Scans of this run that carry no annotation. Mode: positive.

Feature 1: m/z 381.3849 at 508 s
80.952 [47]
97.067 [57]
111.117 [43]
114.087 [40]
123.117 [30]
125.092 [52]
126.126 [48]
127.153 [66]
166.125 [35]
171.074 [43]
172.098 [47]
184.885 [46]
209.080 [33]
224.073 [68]
247.240 [44]
248.208 [30]
268.255 [46]
269.276 [43]
272.131 [27]
280.859 [42]
281.259 [37]
303.298 [52]
336.357 [27]
337.120 [66]
337.357 [42]
338.340 [100]
359.344 [36]
360.344 [31]
362.188 [52]
364.264 [38]
364.363 [40]
379.063 [43]
379.169 [46]
379.310 [46]
379.373 [39]
381.384 [80]

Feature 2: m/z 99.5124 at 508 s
99.508 [100]

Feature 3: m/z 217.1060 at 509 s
114.062 [15]
150.983 [15]
172.108 [24]
175.118 [20]
195.951 [13]
199.187 [13]
201.075 [11]
217.105 [100]

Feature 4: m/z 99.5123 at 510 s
84.945 [43]
97.008 [58]
99.512 [100]

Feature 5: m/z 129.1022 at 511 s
126.911 [19]
129.103 [100]

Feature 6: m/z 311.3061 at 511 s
97.101 [89]
151.144 [63]
170.196 [36]
184.895 [67]
210.100 [63]
213.191 [29]
219.169 [53]
223.143 [45]
229.149 [20]
241.225 [65]
247.150 [42]
251.082 [72]
252.161 [40]
253.147 [69]
264.233 [51]
264.824 [40]
268.304 [46]
269.019 [52]
269.129 [45]
281.079 [46]
293.179 [9]
309.289 [61]
311.306 [100]

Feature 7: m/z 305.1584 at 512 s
90.974 [44]
193.139 [24]
206.198 [23]
207.121 [36]
238.897 [32]
245.886 [41]
259.125 [47]
262.829 [28]
303.138 [65]
305.155 [100]

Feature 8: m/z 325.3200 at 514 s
90.974 [18]
98.919 [16]
107.965 [21]
117.089 [33]
139.012 [2]
158.963 [23]
179.173 [15]
181.067 [18]
185.167 [19]
185.899 [26]
197.062 [14]
204.101 [20]
221.227 [18]
227.205 [13]
230.860 [17]
239.080 [17]
252.778 [2]
261.885 [17]
264.839 [15]
266.284 [14]
267.112 [11]
267.264 [24]
281.254 [7]
284.283 [12]
285.270 [17]
307.210 [9]
323.293 [16]
325.319 [100]

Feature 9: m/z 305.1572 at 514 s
121.090 [20]
162.049 [17]
162.903 [26]
180.065 [21]
218.106 [12]
219.097 [11]
259.245 [12]
268.068 [12]
288.080 [16]
303.143 [21]
305.153 [100]

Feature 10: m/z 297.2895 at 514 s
97.100 [30]
124.048 [33]
149.945 [7]
153.191 [3]
184.890 [35]
184.913 [31]
214.117 [31]
224.066 [27]
240.077 [33]
252.873 [24]
254.285 [47]
256.175 [24]
256.299 [28]
257.258 [20]
266.949 [28]
275.257 [53]
280.258 [34]
297.288 [100]

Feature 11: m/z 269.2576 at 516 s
80.952 [38]
88.047 [32]
132.991 [57]
133.103 [19]
133.978 [25]
176.131 [32]
196.153 [34]
196.172 [47]
208.126 [29]
208.858 [29]
210.092 [29]
210.975 [28]
221.982 [39]
238.054 [42]
250.253 [12]
259.995 [33]
269.256 [100]

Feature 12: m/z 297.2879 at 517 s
83.084 [41]
90.979 [62]
97.103 [76]
107.968 [56]
111.118 [75]
125.091 [51]
152.044 [15]
165.169 [58]
184.106 [41]
184.888 [59]
188.115 [58]
188.969 [63]
197.869 [63]
199.964 [41]
221.221 [36]
221.916 [5]
225.156 [45]
237.119 [31]
250.882 [39]
252.870 [38]
254.136 [53]
255.145 [48]
269.107 [33]
278.284 [40]
281.264 [35]
283.121 [41]
297.292 [100]

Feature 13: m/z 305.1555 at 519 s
95.089 [30]
191.118 [20]
193.083 [15]
194.996 [24]
198.115 [21]
205.162 [23]
229.193 [20]
235.045 [16]
258.117 [19]
263.895 [22]
303.167 [27]
305.151 [100]

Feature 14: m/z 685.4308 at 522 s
117.986 [10]
133.089 [10]
158.958 [8]
166.955 [9]
175.098 [7]
190.945 [8]
216.919 [6]
227.232 [7]
234.180 [10]
250.168 [8]
269.130 [8]
296.112 [6]
297.212 [8]
337.098 [8]
364.182 [7]
376.359 [7]
379.947 [7]
397.983 [8]
404.386 [7]
415.330 [8]
440.208 [11]
454.257 [7]
486.440 [7]
492.824 [8]
495.976 [7]
496.259 [7]
497.291 [12]
507.277 [7]
511.077 [10]
519.312 [7]
608.400 [9]
665.463 [7]
665.600 [7]
666.470 [8]
668.532 [6]
685.431 [100]

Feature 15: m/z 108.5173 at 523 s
107.966 [51]
108.079 [100]

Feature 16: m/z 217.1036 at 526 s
80.947 [22]
133.930 [25]
157.072 [20]
159.064 [14]
163.027 [13]
176.086 [12]
188.123 [23]
217.106 [100]

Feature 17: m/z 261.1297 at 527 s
80.943 [11]
118.025 [1]
135.000 [13]
146.068 [10]
148.055 [6]
203.114 [7]
220.860 [11]
233.894 [10]
243.145 [10]
244.036 [11]
261.130 [100]

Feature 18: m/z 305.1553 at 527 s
113.061 [28]
146.032 [3]
169.050 [18]
189.163 [29]
200.859 [25]
208.134 [18]
219.174 [20]
236.948 [28]
239.089 [18]
246.137 [36]
284.041 [28]
284.346 [3]
303.154 [13]
305.155 [100]

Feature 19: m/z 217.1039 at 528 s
80.947 [43]
139.951 [13]
174.097 [26]
174.951 [9]
198.040 [20]
199.172 [22]
217.104 [100]

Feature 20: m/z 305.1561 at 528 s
80.948 [10]
111.080 [20]
122.995 [1]
164.942 [9]
165.111 [15]
175.095 [9]
175.145 [4]
178.971 [9]
185.000 [7]
197.157 [12]
205.105 [8]
232.131 [13]
236.927 [7]
238.078 [17]
302.192 [9]
305.158 [100]

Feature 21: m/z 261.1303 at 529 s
80.946 [8]
158.968 [11]
184.100 [8]
203.122 [9]
203.142 [9]
215.971 [7]
229.100 [7]
234.159 [2]
261.129 [100]

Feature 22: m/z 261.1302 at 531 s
90.981 [15]
120.979 [10]
148.053 [9]
161.026 [11]
192.133 [10]
200.152 [9]
213.876 [9]
231.117 [8]
237.993 [10]
245.115 [7]
261.131 [100]

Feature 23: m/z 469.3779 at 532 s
165.052 [32]
183.211 [24]
184.892 [32]
203.077 [26]
203.179 [20]
216.922 [18]
221.135 [26]
237.153 [24]
241.070 [27]
242.842 [17]
252.188 [19]
259.105 [20]
262.892 [18]
293.866 [18]
302.918 [24]
304.075 [20]
308.865 [24]
314.283 [23]
333.285 [29]
339.264 [25]
362.212 [24]
363.163 [24]
385.115 [17]
385.150 [21]
407.242 [19]
413.162 [18]
422.370 [30]
422.778 [17]
429.167 [33]
430.342 [26]
466.371 [21]
466.436 [32]
467.309 [35]
467.367 [17]
467.449 [18]
469.377 [100]

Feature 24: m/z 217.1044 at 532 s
80.946 [43]
82.943 [28]
86.093 [28]
90.979 [28]
112.038 [35]
131.054 [34]
135.967 [22]
145.068 [34]
148.998 [15]
162.117 [24]
175.109 [19]
190.138 [23]
201.073 [13]
217.103 [100]

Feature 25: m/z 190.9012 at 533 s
109.072 [72]
117.075 [91]
118.906 [26]
125.072 [77]
131.086 [74]
132.984 [63]
134.094 [68]
148.087 [100]
190.898 [34]

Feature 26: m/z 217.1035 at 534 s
80.947 [21]
85.106 [30]
90.979 [15]
114.065 [22]
139.150 [15]
175.085 [6]
214.988 [7]
217.104 [100]

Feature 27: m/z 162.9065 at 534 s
89.061 [62]
105.032 [51]
117.960 [68]
119.978 [100]
132.966 [71]
150.997 [7]

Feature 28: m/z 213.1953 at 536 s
95.085 [46]
154.051 [51]
167.055 [73]
169.089 [56]
170.094 [46]
184.106 [49]
194.131 [66]
198.132 [55]
211.180 [51]
213.196 [100]

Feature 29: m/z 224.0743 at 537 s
80.963 [48]
111.916 [4]
124.086 [22]
132.107 [4]
151.092 [29]
158.961 [35]
161.966 [35]
163.109 [37]
163.963 [28]
176.020 [4]
200.963 [35]
224.074 [100]

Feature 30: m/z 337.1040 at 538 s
107.970 [5]
125.132 [7]
128.103 [3]
141.125 [8]
159.132 [6]
161.084 [11]
165.164 [7]
167.050 [7]
171.130 [6]
184.984 [10]
188.997 [6]
197.171 [8]
203.060 [8]
213.193 [7]
215.090 [9]
218.921 [6]
238.214 [8]
263.159 [5]
268.068 [4]
270.990 [7]
278.118 [7]
291.251 [7]
297.095 [5]
301.284 [7]
320.304 [9]
322.274 [6]
333.405 [4]
335.157 [6]
335.295 [6]
337.105 [100]

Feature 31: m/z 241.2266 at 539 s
125.027 [27]
129.101 [39]
155.065 [38]
159.071 [34]
168.095 [17]
172.096 [29]
180.944 [18]
184.206 [17]
186.224 [27]
198.043 [18]
198.225 [23]
200.091 [21]
226.133 [18]
234.266 [19]
241.227 [100]

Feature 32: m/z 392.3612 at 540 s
96.086 [35]
123.123 [25]
127.083 [39]
129.052 [23]
137.131 [26]
149.024 [29]
151.097 [26]
158.956 [20]
176.149 [28]
177.003 [25]
182.891 [37]
192.106 [31]
206.891 [40]
218.115 [30]
223.888 [29]
224.084 [20]
224.200 [36]
226.097 [20]
260.897 [29]
272.885 [31]
274.249 [20]
278.195 [32]
296.893 [32]
303.233 [35]
305.196 [20]
309.288 [24]
325.265 [26]
331.169 [26]
349.361 [24]
350.365 [23]
353.098 [31]
364.346 [22]
365.120 [25]
376.337 [22]
390.350 [20]
392.363 [100]

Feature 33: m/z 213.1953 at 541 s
82.942 [38]
94.062 [36]
114.052 [4]
147.019 [11]
147.048 [22]
149.071 [7]
153.076 [36]
169.084 [44]
170.096 [71]
189.005 [40]
196.064 [41]
197.132 [32]
213.199 [100]

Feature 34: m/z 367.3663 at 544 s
83.095 [17]
85.098 [19]
89.059 [21]
96.920 [19]
101.066 [19]
107.970 [16]
123.076 [19]
125.132 [21]
184.895 [20]
185.888 [15]
210.926 [17]
212.853 [14]
216.919 [16]
219.038 [17]
223.885 [20]
231.036 [25]
231.169 [18]
252.870 [15]
253.870 [16]
253.908 [14]
263.264 [15]
277.188 [17]
284.295 [14]
297.284 [21]
311.298 [18]
323.335 [20]
326.335 [16]
337.282 [16]
347.350 [14]
350.307 [17]
351.904 [14]
365.133 [38]
365.168 [39]
365.254 [16]
365.348 [15]
367.367 [100]

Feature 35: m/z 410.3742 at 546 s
89.044 [14]
109.107 [14]
122.057 [12]
128.109 [14]
137.128 [13]
158.961 [12]
164.101 [11]
165.164 [12]
178.123 [13]
184.895 [11]
190.948 [13]
193.008 [12]
220.958 [12]
221.171 [13]
268.290 [12]
272.248 [11]
282.182 [17]
287.119 [12]
296.291 [13]
297.298 [14]
315.296 [12]
324.079 [11]
333.307 [11]
340.988 [11]
347.287 [17]
348.251 [20]
348.335 [16]
350.340 [12]
367.373 [23]
371.158 [25]
376.321 [19]
377.322 [16]
390.385 [15]
393.356 [11]
408.218 [11]
410.375 [100]

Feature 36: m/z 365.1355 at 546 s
82.942 [14]
90.976 [16]
101.059 [17]
135.113 [16]
139.050 [16]
153.009 [13]
169.043 [14]
172.095 [15]
175.103 [13]
185.114 [19]
188.104 [13]
199.164 [21]
200.876 [10]
206.189 [12]
206.897 [17]
218.113 [13]
219.171 [11]
224.079 [21]
226.947 [15]
237.233 [21]
242.842 [21]
250.234 [13]
252.870 [12]
267.239 [9]
284.294 [13]
297.061 [9]
319.134 [13]
320.282 [15]
323.346 [13]
332.295 [17]
333.757 [12]
338.287 [17]
347.298 [12]
363.197 [15]
363.231 [15]
365.132 [100]

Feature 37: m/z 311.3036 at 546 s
90.976 [28]
101.921 [4]
162.903 [29]
184.884 [19]
185.891 [18]
197.017 [3]
197.995 [29]
199.180 [22]
203.012 [16]
218.101 [15]
226.952 [22]
239.994 [34]
243.943 [24]
244.844 [21]
245.112 [21]
246.165 [18]
252.864 [34]
257.319 [23]
267.135 [24]
268.300 [21]
268.932 [11]
306.302 [21]
309.190 [21]
309.235 [13]
309.288 [15]
311.307 [100]

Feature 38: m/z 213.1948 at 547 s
94.064 [45]
135.988 [46]
155.055 [71]
156.027 [6]
166.052 [6]
169.130 [60]
171.096 [33]
173.057 [25]
174.089 [40]
213.193 [100]

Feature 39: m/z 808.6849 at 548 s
89.063 [11]
97.075 [7]
137.835 [10]
158.964 [7]
216.925 [8]
224.072 [7]
225.020 [6]
243.940 [5]
262.244 [7]
263.205 [7]
282.850 [6]
283.261 [100]
284.269 [21]
284.843 [6]
296.113 [5]
309.186 [7]
323.893 [5]
328.299 [7]
342.314 [6]
370.137 [7]
371.799 [6]
388.332 [7]
389.329 [7]
396.929 [7]
410.370 [6]
422.885 [6]
531.087 [5]
627.437 [6]
641.318 [6]
677.668 [5]
707.267 [6]
725.847 [8]
744.075 [6]
765.019 [5]
805.080 [7]
808.687 [34]

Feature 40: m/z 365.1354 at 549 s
90.978 [20]
95.083 [13]
101.072 [15]
125.098 [16]
149.024 [12]
156.136 [10]
158.962 [24]
161.018 [18]
162.998 [12]
176.115 [15]
179.176 [9]
182.153 [11]
182.894 [12]
184.888 [16]
194.192 [13]
224.085 [21]
226.947 [15]
227.064 [12]
227.952 [13]
229.901 [12]
233.229 [14]
243.101 [16]
252.873 [21]
267.237 [13]
273.121 [13]
290.925 [11]
294.217 [10]
320.863 [10]
321.269 [14]
322.078 [13]
322.349 [11]
325.222 [11]
347.309 [12]
350.339 [18]
363.349 [14]
365.135 [100]

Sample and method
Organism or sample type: Pan troglodytes
MS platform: maXis
Preparation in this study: Skin swabs extracted; C18 reversed-phase LC-MS/MS, positive mode, maXis qTOF.
Material: skin swab
Method: C18 reversed-phase, positive mode, maXis
Title: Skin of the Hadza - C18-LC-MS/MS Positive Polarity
